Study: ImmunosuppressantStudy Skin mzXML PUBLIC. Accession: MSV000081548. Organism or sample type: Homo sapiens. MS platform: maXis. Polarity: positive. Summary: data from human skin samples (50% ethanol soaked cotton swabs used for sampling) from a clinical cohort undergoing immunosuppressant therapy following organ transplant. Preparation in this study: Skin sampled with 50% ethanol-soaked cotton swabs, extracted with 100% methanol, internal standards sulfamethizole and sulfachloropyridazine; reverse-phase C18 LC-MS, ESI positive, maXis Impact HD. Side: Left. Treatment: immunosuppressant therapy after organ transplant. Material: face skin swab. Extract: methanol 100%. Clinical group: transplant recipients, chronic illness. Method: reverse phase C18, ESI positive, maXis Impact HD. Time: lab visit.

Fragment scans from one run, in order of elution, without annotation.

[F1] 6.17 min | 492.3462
89.0600(5), 95.0827(8), 133.0850(4), 227.2010(100), 228.2053(12), 229.2094(7)

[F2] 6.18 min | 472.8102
227.2005(100), 228.2027(12), 333.1863(4)

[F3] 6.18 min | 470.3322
89.0595(4), 109.1024(4), 133.0855(5), 227.2006(100), 228.2034(13)

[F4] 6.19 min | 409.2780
95.0865(4), 135.0824(5), 152.0692(5), 165.0948(6), 227.2011(100), 228.2022(22), 233.0700(4), 322.3087(5), 363.2250(4)

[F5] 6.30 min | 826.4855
97.1000(5), 125.0959(6), 163.0599(5), 171.0995(8), 189.1120(16), 190.1181(5), 227.1275(100), 228.1307(8), 245.1378(89), 246.1402(8), 255.2299(5), 265.1371(5), 313.2744(56), 314.2775(11), 315.2786(7), 483.3663(52), 484.3739(14), 485.3743(6)

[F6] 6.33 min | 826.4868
125.0972(17), 133.0866(23), 137.1407(11), 161.1169(10), 177.1113(27), 189.1112(25), 227.1282(94), 228.1301(21), 239.2386(14), 245.1399(96), 246.1430(20), 255.2299(15), 283.2631(11), 313.2746(100), 314.2811(24), 315.2809(12), 483.3659(29), 484.3626(24)

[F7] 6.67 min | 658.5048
89.0589(10), 133.0850(26), 177.1113(19), 221.1349(6), 283.1748(4), 283.2613(100), 284.2643(22)

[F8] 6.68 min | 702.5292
89.0588(36), 131.0727(12), 133.0852(48), 134.0855(19), 177.1124(69), 183.2138(13), 221.1346(19), 227.1218(11), 227.1985(25), 269.2472(17), 271.2304(12), 283.2610(100), 285.2711(14), 311.2943(31), 315.2876(10), 463.2466(15), 700.4290(11), 702.5290(33)

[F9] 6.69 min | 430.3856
309.2759(32), 310.2806(14), 311.2921(100), 312.2958(24), 430.3856(4)

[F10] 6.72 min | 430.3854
309.2767(38), 310.2809(12), 311.2921(100), 312.2964(21), 430.3836(9)

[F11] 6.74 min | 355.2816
79.0554(7), 135.0441(7), 149.9876(6), 157.0029(6), 178.9850(6), 189.1619(6), 212.1660(6), 240.9357(6), 296.2950(8), 324.3247(23), 325.3504(7), 353.3540(12), 355.2822(100)

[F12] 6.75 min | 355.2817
95.0799(10), 150.0965(8), 154.0903(7), 175.9715(9), 179.0413(10), 189.1213(7), 225.1632(8), 237.1950(8), 280.1667(8), 284.1305(9), 322.2905(9), 324.3256(40), 325.3286(5), 338.3411(7), 353.3498(27), 355.2819(100)
